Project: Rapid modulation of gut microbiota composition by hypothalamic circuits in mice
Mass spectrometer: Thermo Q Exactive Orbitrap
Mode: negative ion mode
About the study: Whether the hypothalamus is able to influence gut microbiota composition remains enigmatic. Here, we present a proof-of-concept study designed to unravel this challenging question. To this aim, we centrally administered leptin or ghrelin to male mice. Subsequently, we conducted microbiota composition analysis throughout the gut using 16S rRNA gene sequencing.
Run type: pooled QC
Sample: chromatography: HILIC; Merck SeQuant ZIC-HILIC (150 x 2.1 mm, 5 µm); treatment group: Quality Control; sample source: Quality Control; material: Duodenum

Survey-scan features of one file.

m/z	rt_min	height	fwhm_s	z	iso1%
208.9740	19.91	4.9e4	71	-	-
209.9495	19.91	4.5e4	61	-	-
127.0414	19.91	3.3e4	61	-	-
176.8443	19.91	2.7e4	23	-	-
188.8956	19.96	5.5e4	74	-	-
316.9481	19.96	3.8e4	129	-	-
190.8594	20.01	9.4e4	100	-	-
213.9112	20.01	9.0e4	32	-	-
255.8222	20.01	6.9e4	35	-	-
264.9341	20.01	4.8e4	42	-	-
187.9425	20.01	3.6e4	26	-	-
143.0725	20.01	3.4e4	45	-	-
192.0345	20.01	3.4e4	29	-	-
292.8960	20.01	3.0e4	23	-	-
92.9287	20.07	5.5e4	42	-	-
154.9972	20.07	3.8e4	100	-	-
226.9096	20.07	3.4e4	97	-	-
163.9300	20.07	3.3e4	26	-	-
161.8768	20.12	3.1e5	107	-	-
91.0224	20.12	7.7e4	55	-	-
163.8739	20.12	5.4e4	110	-	-
142.9973	20.12	4.4e4	122	-	-
187.9351	20.12	3.8e4	29	-	-
186.8984	20.17	1.6e5	97	-	-
143.8662	20.17	1.1e5	119	-	-
145.0883	20.17	2.9e4	26	-	-
180.0675	20.17	2.8e4	36	-	-
163.0410	20.17	2.4e4	26	-	-
189.9324	20.23	1.1e5	132	-	-
98.0256	20.23	8.8e4	158	-	-
213.8838	20.23	7.4e4	51	-	-
257.8193	20.23	5.3e4	145	-	-
126.9063	20.23	4.9e4	122	-	-
191.9295	20.23	3.3e4	55	-	-
181.0376	20.23	3.2e4	23	-	-
160.0414	20.23	3.0e4	58	-	-
304.2362	20.23	2.6e4	29	-	-
240.9025	20.28	5.1e4	61	-	-
172.9422	20.28	4.5e4	39	-	-
183.8492	20.28	4.1e4	119	-	-
159.0786	20.28	2.3e4	19	-	-
128.8793	20.34	6.0e4	42	-	-
206.9223	20.34	4.6e4	36	-	-
186.8648	20.34	4.0e4	52	-	-
187.0985	20.34	2.9e4	48	-	-
183.9154	20.44	3.5e4	42	-	-
226.9279	20.44	3.3e4	29	-	-
388.8744	20.44	3.2e4	29	-	-
91.0284	20.50	3.3e5	19	-	-
300.9016	20.50	3.6e4	52	-	-
143.0724	20.50	3.2e4	64	-	-
242.9435	20.55	4.0e5	51	-	-
181.9184	20.55	1.0e5	51	-	-
327.9212	20.55	7.4e4	35	-	-
313.9306	20.55	6.8e4	45	-	-
166.9254	20.55	5.4e4	52	-	-
235.9725	20.55	5.4e4	35	-	-
198.9080	20.55	4.3e4	61	-	-
389.8916	20.55	3.6e4	26	-	-
188.9725	20.55	3.6e4	52	-	-
91.0972	20.55	3.4e4	29	-	-
216.9672	20.55	2.9e4	19	-	-
135.0326	20.60	4.7e5	87	-	-
191.9471	20.60	4.2e5	48	-	-
208.9357	20.60	2.3e5	71	-	-
304.9140	20.60	1.8e5	26	-	-
259.9334	20.60	1.4e5	52	-	-
218.9828	20.60	1.4e5	42	-	-
320.8864	20.60	1.0e5	45	-	-
286.9695	20.60	7.0e4	58	-	-
372.9020	20.60	6.8e4	32	-	-
321.9042	20.60	6.0e4	29	-	-
276.9237	20.60	5.5e4	77	-	-
423.2750	20.60	3.3e4	58	-	-
129.0570	20.66	2.7e5	871	-	-
164.9283	20.66	2.0e5	55	-	-
225.9270	20.66	2.0e5	64	-	-
122.0260	20.66	1.6e5	502	-	-
178.9499	20.66	6.1e4	61	-	-
138.8613	20.66	4.0e4	258	-	-
295.2276	20.66	3.6e4	26	-	-
310.8575	20.66	3.6e4	29	-	-
348.9404	20.66	2.5e4	19	-	-
90.9805	20.71	3.3e5	19	-	-
310.9311	20.71	1.5e5	68	-	-
103.0409	20.71	1.5e5	560	-	-
229.0056	20.71	7.7e4	61	-	-
232.9149	20.71	6.3e4	45	-	-
303.9596	20.71	4.9e4	35	-	-
325.2387	20.71	4.0e4	171	-	-
244.9855	20.71	3.0e4	55	-	-
143.0362	20.71	2.7e4	13	-	-
116.9085	20.77	4.7e4	251	-	-
68.9958	20.82	4.2e5	42	-	-
91.0273	20.82	3.8e5	64	-	-
101.0255	20.82	8.1e4	81	-	-
194.0829	20.82	3.4e4	97	-	-
123.0628	20.82	2.8e4	23	-	-
92.9755	20.87	3.1e5	698	-	-
229.0058	20.87	6.0e4	23	-	-
68.9941	20.87	4.1e4	119	-	-
183.8492	20.93	4.0e4	58	-	-
90.9345	20.93	3.2e4	26	-	-
260.9157	20.93	2.5e4	26	-	-
176.8442	20.93	2.3e4	29	-	-
90.9712	20.98	2.9e4	16	-	-
90.9809	21.09	4.0e5	26	-	-
155.8753	21.20	4.6e4	158	-	-
157.0517	21.20	2.8e4	26	-	-
289.0679	21.25	3.0e4	42	-	-
154.9293	21.25	2.7e4	19	-	-
172.9865	21.25	2.6e4	39	-	-
182.9975	21.30	8.7e4	39	-	-
182.9806	21.30	8.5e4	52	-	-
185.0130	21.30	2.7e4	39	-	-
145.0882	21.30	2.6e4	16	-	-
91.0220	21.36	6.1e4	48	-	-
240.9023	21.36	4.6e4	35	-	-
137.0367	21.36	4.5e4	58	-	-
327.2330	21.36	4.4e4	16	-	-
394.8909	21.36	3.4e4	23	-	-
378.9183	21.36	3.3e4	29	-	-
210.9699	21.36	2.9e4	26	-	-
201.9067	21.36	2.3e4	42	-	-
158.8477	21.46	2.1e5	180	-	-
204.9250	21.46	7.3e4	42	-	-
88.0045	21.46	5.3e4	55	-	-
173.9664	21.46	3.4e4	122	-	-
173.0829	21.46	2.8e4	29	-	-
75.0089	21.52	4.3e5	39	-	-
125.0368	21.52	4.4e4	245	-	-
158.9920	21.52	4.2e4	100	-	-
127.9405	21.52	3.9e4	74	-	-
316.8746	21.52	3.5e4	42	-	-
302.9419	21.52	3.1e4	26	-	-
153.9010	21.52	3.0e4	32	-	-
289.9017	21.57	4.1e4	16	-	-
194.0829	21.57	3.5e4	52	-	-
90.9883	21.63	8.9e4	35	-	-
117.0570	21.63	8.5e4	547	-	-
119.0362	21.68	3.4e4	36	-	-
160.9634	21.68	3.3e4	19	-	-
192.0344	21.68	3.1e4	45	-	-
162.8951	21.68	2.8e4	13	-	-
90.9980	21.73	2.4e5	23	-	-
94.9725	21.73	1.3e5	511	-	-
112.0417	21.73	4.2e4	36	-	-
157.0880	21.73	2.6e4	29	-	-
138.0321	21.73	2.3e4	23	-	-
275.9059	21.79	1.1e5	126	-	-
209.9196	21.79	4.2e4	97	-	-
114.0207	21.79	2.9e4	16	-	-
219.0148	21.84	4.5e4	45	-	-
182.9229	21.84	2.8e4	48	-	-
183.0043	21.84	2.6e4	35	-	-
182.9976	21.90	9.4e4	122	-	-
126.0209	21.90	4.9e4	65	-	-
244.9854	21.90	4.6e4	42	-	-
129.9374	21.90	4.1e4	26	-	-
304.2362	21.90	3.3e4	68	-	-
187.0985	21.90	3.0e4	48	-	-
164.9485	21.90	3.0e4	26	-	-
289.9018	21.95	4.2e4	45	-	-
102.0205	21.95	3.9e4	42	-	-
90.9929	22.00	1.3e5	45	-	-
149.0479	22.00	1.0e5	199	-	-
68.9943	22.00	4.1e4	103	-	-
216.8844	22.00	3.4e4	26	-	-
327.9213	22.00	2.8e4	39	-	-
132.8691	22.06	6.1e5	390	-	-
87.0094	22.06	5.7e5	897	-	-
61.9864	22.06	5.3e4	42	-	-
158.0832	22.06	4.8e4	94	-	-
178.9212	22.06	4.4e4	158	-	-
292.8964	22.06	3.8e4	55	-	-
165.8376	22.06	2.4e4	16	-	-
68.9958	22.11	4.3e5	55	-	-
316.9212	22.11	4.9e4	119	-	-
181.9386	22.11	4.8e4	81	-	-
172.9423	22.11	4.1e4	78	-	-
185.8460	22.11	3.9e4	48	-	-
403.3070	22.11	3.3e4	42	-	-
118.0060	22.11	3.2e4	19	-	-
292.9862	22.11	3.1e4	19	-	-
135.0326	22.16	4.1e5	241	-	-
157.0128	22.16	2.8e5	322	-	-
130.9312	22.16	1.4e5	473	-	-
224.9998	22.16	7.4e4	109	-	-
159.9874	22.16	6.9e4	58	-	-
136.9110	22.16	5.0e4	80	-	-
124.0415	22.16	4.3e4	187	-	-
206.9223	22.16	4.0e4	125	-	-
214.8976	22.16	3.8e4	29	-	-
262.9895	22.16	3.6e4	29	-	-
148.0449	22.16	3.4e4	16	-	-
333.9383	22.16	3.4e4	42	-	-
218.8766	22.16	3.1e4	32	-	-
91.0275	22.22	4.0e5	77	-	-
141.8690	22.22	2.2e5	167	-	-
90.9801	22.22	1.8e5	16	-	-
